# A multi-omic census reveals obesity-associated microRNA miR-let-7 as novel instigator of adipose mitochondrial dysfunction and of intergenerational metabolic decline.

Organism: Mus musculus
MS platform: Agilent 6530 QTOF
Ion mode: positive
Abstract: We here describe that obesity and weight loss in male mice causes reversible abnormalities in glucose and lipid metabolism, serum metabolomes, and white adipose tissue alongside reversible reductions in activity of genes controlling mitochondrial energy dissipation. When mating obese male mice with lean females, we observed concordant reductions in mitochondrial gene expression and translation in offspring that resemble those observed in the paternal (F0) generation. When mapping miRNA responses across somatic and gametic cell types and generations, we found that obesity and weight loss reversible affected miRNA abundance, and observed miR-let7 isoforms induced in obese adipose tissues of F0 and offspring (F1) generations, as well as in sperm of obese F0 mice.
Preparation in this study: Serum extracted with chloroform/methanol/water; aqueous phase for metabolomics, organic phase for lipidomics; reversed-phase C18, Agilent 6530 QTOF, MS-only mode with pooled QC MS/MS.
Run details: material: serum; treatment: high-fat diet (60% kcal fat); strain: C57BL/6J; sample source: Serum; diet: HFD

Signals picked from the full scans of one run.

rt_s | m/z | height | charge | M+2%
233 | 85.029 | 7.6e2 | - | -
233 | 181.986 | 7.1e2 | - | -
233 | 147.074 | 6.8e2 | - | -
234 | 301.126 | 1.2e3 | - | -
234 | 318.164 | 6.9e2 | - | -
234 | 201.075 | 1.5e3 | - | -
234 | 520.780 | 9.5e2 | - | -
234 | 157.083 | 2.7e3 | - | -
234 | 159.968 | 9.2e2 | - | -
235 | 495.158 | 2.9e3 | 1 | -
235 | 577.803 | 1.0e3 | - | -
235 | 923.228 | 7.5e2 | - | -
235 | 158.962 | 2.1e3 | - | -
235 | 677.355 | 1.1e3 | - | -
235 | 61.038 | 8.0e2 | - | -
235 | 115.084 | 7.2e2 | - | -
235 | 421.114 | 1.8e3 | - | -
235 | 207.987 | 7.3e2 | - | -
236 | 445.121 | 3.7e3 | - | -
236 | 327.105 | 1.3e3 | - | -
236 | 98.984 | 1.2e3 | - | -
236 | 467.107 | 1.0e3 | - | -
236 | 1041.433 | 8.1e2 | - | -
236 | 146.117 | 4.0e3 | - | -
236 | 461.087 | 2.2e3 | - | -
236 | 136.050 | 2.1e3 | - | -
236 | 227.092 | 6.8e2 | - | -
236 | 400.252 | 1.5e3 | - | -
237 | 406.204 | 1.6e3 | - | -
237 | 384.222 | 2.8e3 | - | -
237 | 330.085 | 1.4e3 | - | -
237 | 270.154 | 2.5e3 | - | -
237 | 250.111 | 1.3e3 | - | -
237 | 171.112 | 1.2e3 | - | -
237 | 229.153 | 1.1e3 | - | -
237 | 205.096 | 9.5e2 | - | -
237 | 183.987 | 7.3e2 | - | -
237 | 280.130 | 2.5e3 | - | -
237 | 318.154 | 2.4e3 | - | -
237 | 349.140 | 1.5e3 | - | -
237 | 166.088 | 9.3e2 | - | -
237 | 389.136 | 9.1e2 | - | -
238 | 421.149 | 3.6e3 | - | -
238 | 298.099 | 3.0e3 | - | -
238 | 443.131 | 1.5e3 | - | -
238 | 218.104 | 7.4e2 | - | -
238 | 159.005 | 1.0e3 | - | -
238 | 177.112 | 1.7e3 | - | -
238 | 419.313 | 8.7e2 | - | -
239 | 89.060 | 1.9e3 | - | -
239 | 139.052 | 1.8e3 | - | -
239 | 412.552 | 1.5e3 | - | -
239 | 151.094 | 9.6e2 | - | -
239 | 172.957 | 8.8e2 | - | -
239 | 323.103 | 2.3e3 | - | -
239 | 828.269 | 1.1e3 | - | -
239 | 327.955 | 6.9e2 | - | -
239 | 709.938 | 1.4e3 | - | -
239 | 710.224 | 9.8e2 | - | -
240 | 223.115 | 2.9e3 | - | -
240 | 129.055 | 1.9e3 | - | -
240 | 111.045 | 1.2e3 | - | -
240 | 279.689 | 1.2e3 | - | -
240 | 110.010 | 1.1e3 | - | -
240 | 539.185 | 1.1e3 | - | -
240 | 827.924 | 9.0e2 | - | -
240 | 709.793 | 8.5e2 | - | -
240 | 100.185 | 8.2e2 | - | -
240 | 316.683 | 7.4e2 | - | -
240 | 413.143 | 2.5e3 | - | -
240 | 321.153 | 2.3e3 | 1 | -
240 | 316.194 | 1.5e3 | - | -
240 | 828.085 | 1.1e3 | - | -
240 | 242.011 | 1.1e3 | - | -
240 | 585.795 | 3.9e3 | 2 | -
240 | 235.116 | 1.8e3 | - | -
240 | 103.040 | 1.8e3 | - | -
240 | 298.184 | 8.9e2 | - | -
240 | 151.032 | 8.9e2 | - | -
241 | 178.115 | 2.3e3 | - | -
241 | 313.066 | 2.0e3 | - | -
241 | 305.022 | 2.4e3 | - | -
241 | 786.164 | 1.7e3 | 1 | -
241 | 307.129 | 1.0e3 | - | -
241 | 150.526 | 1.0e3 | - | -
241 | 237.127 | 7.8e2 | - | -
241 | 1006.902 | 7.0e2 | 2 | -
241 | 667.197 | 3.7e3 | 1 | -
241 | 160.091 | 3.6e3 | - | -
241 | 463.106 | 3.3e3 | - | -
241 | 117.060 | 3.1e3 | - | -
241 | 443.239 | 3.1e3 | - | -
241 | 494.242 | 2.3e3 | 3 | -
241 | 131.070 | 1.9e3 | - | -
241 | 651.226 | 1.7e3 | - | -
241 | 140.068 | 1.7e3 | - | -
241 | 790.441 | 9.5e2 | - | -
241 | 77.039 | 7.4e2 | - | -
241 | 991.434 | 7.1e2 | - | -
242 | 740.356 | 4.0e3 | 2 | -
242 | 921.473 | 2.5e3 | - | -
242 | 530.176 | 1.6e3 | - | -
242 | 461.244 | 2.5e3 | 2 | -
242 | 1012.942 | 1.5e3 | 1 | -
242 | 573.309 | 1.5e3 | - | -
242 | 450.216 | 2.6e3 | - | -
242 | 618.587 | 1.1e3 | - | -
242 | 923.372 | 9.6e2 | - | -
242 | 923.471 | 6.9e2 | - | -
243 | 917.891 | 3.4e3 | 2 | -
243 | 918.392 | 3.0e3 | - | -
243 | 455.955 | 2.3e3 | 2 | -
243 | 925.379 | 1.6e3 | - | -
243 | 661.325 | 1.5e3 | - | -
243 | 232.158 | 7.6e2 | - | -
243 | 944.854 | 7.2e2 | - | -
243 | 463.447 | 3.7e3 | 2 | -
243 | 618.256 | 3.1e3 | - | -
243 | 612.265 | 2.5e3 | 3 | -
243 | 844.313 | 2.5e3 | 1 | -
243 | 456.207 | 2.4e3 | - | -
243 | 459.702 | 2.2e3 | - | -
243 | 920.905 | 1.2e3 | - | -
243 | 617.258 | 1.1e3 | - | -
243 | 593.615 | 9.9e2 | 3 | -
243 | 284.136 | 9.6e2 | - | -
243 | 675.835 | 9.0e2 | - | -
243 | 463.195 | 8.6e2 | - | -
243 | 450.891 | 8.5e2 | - | -
243 | 175.117 | 7.4e2 | - | -
243 | 606.943 | 4.1e3 | 3 | -
243 | 463.442 | 4.1e3 | 2 | -
243 | 463.694 | 3.7e3 | - | -
243 | 866.299 | 1.3e3 | 1 | -
243 | 936.868 | 1.1e3 | 2 | -
243 | 464.204 | 8.5e2 | - | -
244 | 281.113 | 1.7e3 | - | -
244 | 445.252 | 1.6e3 | - | -
244 | 195.075 | 1.1e3 | - | -
244 | 928.885 | 7.5e2 | 2 | -
244 | 847.367 | 1.1e3 | - | -
244 | 100.156 | 1.1e3 | - | -
244 | 859.389 | 9.8e2 | 2 | -
244 | 349.149 | 9.6e2 | - | -
244 | 737.356 | 7.7e2 | 2 | -
244 | 132.100 | 3.1e3 | - | -
244 | 230.062 | 1.8e3 | - | -
244 | 423.194 | 7.0e2 | - | -
245 | 283.129 | 2.5e3 | - | -
245 | 416.211 | 1.7e3 | - | -
245 | 385.217 | 1.4e3 | - | -
245 | 90.508 | 1.0e3 | - | -
245 | 641.280 | 9.7e2 | 2 | -
245 | 369.190 | 8.7e2 | - | -
245 | 231.163 | 8.6e2 | - | -
245 | 217.104 | 8.2e2 | - | -
245 | 198.111 | 8.0e2 | - | -
245 | 90.009 | 7.9e2 | - | -
245 | 341.043 | 3.4e3 | - | -
245 | 421.172 | 2.3e3 | - | -
245 | 363.025 | 1.7e3 | - | -
245 | 357.243 | 1.4e3 | - | -
245 | 115.084 | 8.1e2 | - | -
245 | 732.386 | 1.6e3 | - | -
245 | 754.370 | 1.3e3 | - | -
246 | 611.190 | 3.3e3 | 3 | -
246 | 143.107 | 2.7e3 | - | -
246 | 916.283 | 2.5e3 | 2 | -
246 | 908.298 | 2.1e3 | 2 | -
246 | 605.869 | 2.1e3 | - | -
246 | 601.207 | 1.7e3 | - | -
246 | 183.099 | 1.6e3 | - | -
246 | 125.094 | 1.4e3 | - | -
246 | 606.202 | 1.0e3 | - | -
246 | 911.308 | 1.0e3 | - | -
246 | 362.179 | 7.3e2 | - | -
246 | 320.138 | 9.2e2 | - | -
246 | 927.265 | 8.6e2 | 2 | -
246 | 316.179 | 8.4e2 | - | -
246 | 912.293 | 7.6e2 | - | -
246 | 533.174 | 3.2e3 | - | -
246 | 172.954 | 7.5e2 | - | -
247 | 513.250 | 9.7e2 | - | -
247 | 129.059 | 9.2e2 | - | -
247 | 549.141 | 9.0e2 | - | -
247 | 553.311 | 8.6e2 | - | -
247 | 372.523 | 7.4e2 | - | -
247 | 853.803 | 7.1e2 | - | -
247 | 133.087 | 1.9e3 | - | -
247 | 89.059 | 1.6e3 | - | -
247 | 395.215 | 1.5e3 | - | -
247 | 177.113 | 1.3e3 | - | -
247 | 161.066 | 1.1e3 | - | -
247 | 111.044 | 9.6e2 | - | -
247 | 195.121 | 9.5e2 | - | -
247 | 328.233 | 9.1e2 | - | -
247 | 555.159 | 7.3e2 | - | -
247 | 451.723 | 8.2e2 | 2 | -
248 | 244.080 | 2.7e3 | - | -
248 | 222.099 | 2.7e3 | - | -
248 | 666.306 | 2.0e3 | 1 | -
248 | 171.066 | 6.8e2 | - | -
248 | 218.080 | 4.0e3 | - | -
248 | 273.094 | 3.1e3 | - | -
248 | 420.236 | 2.4e3 | 2 | -
248 | 158.099 | 1.9e3 | - | -
248 | 129.054 | 1.9e3 | - | -
248 | 303.107 | 2.1e3 | - | -
248 | 122.964 | 1.5e3 | - | -
248 | 178.120 | 1.2e3 | - | -
248 | 159.002 | 8.4e2 | - | -
248 | 217.106 | 7.2e2 | - | -
248 | 621.276 | 7.0e2 | 2 | -
249 | 172.096 | 1.6e3 | - | -
249 | 239.146 | 1.6e3 | - | -
249 | 514.287 | 1.4e3 | - | -
249 | 509.202 | 2.2e3 | - | -
249 | 659.248 | 2.0e3 | - | -
249 | 186.111 | 1.9e3 | - | -
249 | 337.109 | 1.7e3 | - | -
249 | 145.048 | 1.4e3 | - | -
249 | 531.185 | 1.1e3 | - | -
249 | 168.054 | 7.3e2 | - | -
249 | 206.148 | 6.8e2 | - | -
249 | 284.173 | 3.8e3 | - | -
249 | 267.145 | 2.4e3 | - | -
249 | 103.039 | 1.5e3 | - | -
249 | 90.510 | 8.4e2 | - | -
250 | 408.224 | 3.2e3 | 2 | -
250 | 407.162 | 2.6e3 | - | -
250 | 357.092 | 1.5e3 | - | -
250 | 390.185 | 1.3e3 | - | -
250 | 263.138 | 9.4e2 | - | -
250 | 139.965 | 7.0e2 | - | -
250 | 245.098 | 2.7e3 | - | -
250 | 262.146 | 1.4e3 | - | -
250 | 393.177 | 7.1e2 | - | -
250 | 559.289 | 1.4e3 | - | -
250 | 465.193 | 1.4e3 | - | -
250 | 167.012 | 1.1e3 | - | -
250 | 466.237 | 1.1e3 | - | -
250 | 559.090 | 9.9e2 | - | -
250 | 559.500 | 9.9e2 | - | -
250 | 240.147 | 8.9e2 | - | -
250 | 151.037 | 6.9e2 | - | -
251 | 434.201 | 2.9e3 | - | -
251 | 81.521 | 2.3e3 | - | -
251 | 412.217 | 2.3e3 | - | -
251 | 429.243 | 2.0e3 | - | -
251 | 460.241 | 9.3e2 | - | -
251 | 389.176 | 8.0e2 | - | -
251 | 698.864 | 7.8e2 | - | -
251 | 172.957 | 7.6e2 | - | -
251 | 263.075 | 7.2e2 | - | -
251 | 226.163 | 2.1e3 | - | -
251 | 179.991 | 1.7e3 | - | -
251 | 559.488 | 1.3e3 | - | -
251 | 599.180 | 7.7e2 | - | -
251 | 109.076 | 7.5e2 | - | -
251 | 583.210 | 4.3e3 | 1 | -
251 | 577.201 | 4.0e3 | - | -
251 | 328.162 | 1.8e3 | - | -
251 | 166.086 | 1.5e3 | - | -
251 | 113.060 | 1.4e3 | - | -
251 | 225.113 | 1.3e3 | - | -
251 | 167.015 | 1.3e3 | - | -
251 | 178.123 | 1.2e3 | - | -
251 | 136.052 | 1.2e3 | - | -
251 | 466.410 | 9.8e2 | - | -
251 | 83.051 | 7.9e2 | - | -
251 | 552.274 | 7.8e2 | - | -
252 | 276.129 | 1.8e3 | - | -
252 | 225.110 | 1.4e3 | - | -
252 | 249.154 | 9.4e2 | - | -
252 | 120.082 | 9.1e2 | - | -
252 | 140.068 | 3.1e3 | - | -
252 | 156.041 | 1.1e3 | - | -
252 | 227.172 | 1.1e3 | - | -
252 | 183.988 | 6.8e2 | - | -
252 | 249.159 | 1.3e3 | - | -
252 | 195.123 | 7.6e2 | - | -
252 | 149.988 | 6.9e2 | - | -
253 | 274.113 | 3.0e3 | - | -
253 | 945.549 | 1.5e3 | - | -
253 | 160.098 | 1.3e3 | - | -
253 | 275.115 | 1.0e3 | - | -
253 | 319.198 | 3.8e3 | - | -
253 | 144.066 | 1.5e3 | - | -
253 | 553.235 | 1.5e3 | - | -
253 | 174.060 | 1.4e3 | - | -
253 | 912.892 | 8.5e2 | 2 | -
253 | 360.201 | 8.2e2 | - | -
253 | 86.097 | 7.8e2 | - | -
253 | 114.089 | 4.1e3 | - | -
253 | 351.186 | 2.7e3 | - | -
253 | 214.052 | 1.1e3 | - | -
253 | 601.600 | 8.6e2 | 3 | -
253 | 173.127 | 7.9e2 | - | -
254 | 575.208 | 2.7e3 | 1 | -
254 | 284.112 | 2.5e3 | - | -
254 | 245.100 | 2.4e3 | - | -
254 | 944.550 | 2.4e3 | - | -
254 | 340.185 | 2.1e3 | - | -
254 | 553.229 | 1.9e3 | - | -
254 | 224.128 | 1.2e3 | - | -
254 | 240.142 | 1.2e3 | - | -
254 | 331.162 | 1.1e3 | - | -
254 | 223.119 | 8.9e2 | - | -
254 | 950.446 | 8.3e2 | - | -
254 | 847.829 | 2.8e3 | 2 | -
254 | 247.174 | 2.0e3 | - | -
254 | 972.436 | 1.9e3 | - | -
254 | 424.422 | 1.7e3 | - | -
254 | 437.205 | 1.3e3 | - | -
254 | 263.140 | 1.1e3 | - | -
254 | 332.214 | 8.2e2 | - | -
254 | 576.208 | 8.1e2 | - | -
254 | 879.440 | 2.7e3 | 1 | 21
254 | 560.563 | 2.4e3 | - | -
254 | 840.342 | 2.4e3 | 1 | -
254 | 555.570 | 2.2e3 | 3 | -
254 | 424.671 | 2.0e3 | - | -
254 | 833.842 | 1.9e3 | - | -
254 | 560.236 | 1.7e3 | - | -
254 | 548.588 | 1.7e3 | - | -
254 | 810.899 | 1.1e3 | - | -
254 | 565.222 | 9.8e2 | - | -
254 | 719.344 | 9.1e2 | - | -
255 | 662.309 | 3.9e3 | 2 | -
255 | 565.551 | 3.8e3 | 3 | -
255 | 424.666 | 1.9e3 | - | -
255 | 420.426 | 1.9e3 | 2 | -
255 | 499.252 | 1.6e3 | - | -
255 | 420.677 | 1.3e3 | - | -
255 | 440.225 | 1.2e3 | - | -
255 | 783.779 | 1.1e3 | - | -
255 | 156.098 | 8.5e2 | - | -
255 | 517.202 | 8.4e2 | - | -
255 | 554.901 | 7.3e2 | 3 | -
255 | 843.343 | 7.1e2 | - | -
255 | 834.244 | 9.6e2 | - | -
255 | 504.265 | 9.2e2 | - | -
255 | 837.238 | 8.6e2 | 2 | -
255 | 694.352 | 8.5e2 | - | -
255 | 997.191 | 7.6e2 | - | -
255 | 529.167 | 7.1e2 | - | -
255 | 830.246 | 4.2e3 | 2 | -
255 | 748.399 | 3.4e3 | - | -
255 | 656.321 | 2.4e3 | 1 | -
255 | 748.153 | 2.0e3 | 2 | -
255 | 833.753 | 1.4e3 | - | -
255 | 731.369 | 1.1e3 | - | -
255 | 549.174 | 7.1e2 | - | -
255 | 174.113 | 7.1e2 | - | -
256 | 486.583 | 2.5e3 | 3 | -
256 | 997.869 | 1.9e3 | - | -
256 | 718.324 | 1.5e3 | - | -
256 | 599.327 | 1.4e3 | - | -
256 | 401.243 | 1.2e3 | - | -
256 | 509.221 | 9.8e2 | - | -
256 | 998.204 | 8.5e2 | - | -
256 | 740.362 | 2.4e3 | 2 | -
256 | 599.120 | 1.6e3 | - | -
256 | 377.139 | 1.5e3 | - | -
256 | 735.774 | 1.4e3 | 2 | -
256 | 762.306 | 7.5e2 | - | -
256 | 563.234 | 7.4e2 | - | -
256 | 569.288 | 1.8e3 | 1 | -
256 | 76.040 | 1.1e3 | - | -
256 | 550.326 | 8.8e2 | - | -
256 | 147.077 | 7.9e2 | - | -
256 | 245.186 | 7.1e2 | - | -
257 | 347.132 | 3.2e3 | - | -
257 | 311.169 | 1.7e3 | - | -
257 | 598.283 | 1.5e3 | - | -
257 | 332.217 | 1.2e3 | - | -
257 | 514.236 | 7.5e2 | - | -
257 | 312.165 | 2.1e3 | - | -
257 | 284.146 | 1.7e3 | - | -
257 | 620.745 | 1.6e3 | - | -
257 | 262.164 | 1.4e3 | - | -
257 | 781.335 | 1.3e3 | 2 | -
257 | 114.089 | 2.2e3 | - | -
257 | 619.235 | 1.9e3 | - | -
257 | 860.429 | 9.9e2 | - | -
257 | 300.197 | 8.6e2 | - | -
257 | 614.277 | 6.9e2 | - | -
258 | 594.820 | 4.2e3 | 2 | -
258 | 792.759 | 3.9e3 | 3 | -
258 | 144.080 | 2.6e3 | - | -
258 | 595.571 | 2.6e3 | - | -
258 | 800.421 | 1.0e3 | - | -
258 | 671.257 | 9.4e2 | - | -
259 | 325.145 | 3.6e3 | 2 | -
259 | 101.078 | 1.7e3 | - | -
259 | 179.990 | 1.6e3 | - | -
259 | 652.799 | 1.6e3 | 2 | -
259 | 665.253 | 1.5e3 | - | -
259 | 273.083 | 1.4e3 | - | -
259 | 336.137 | 9.6e2 | - | -
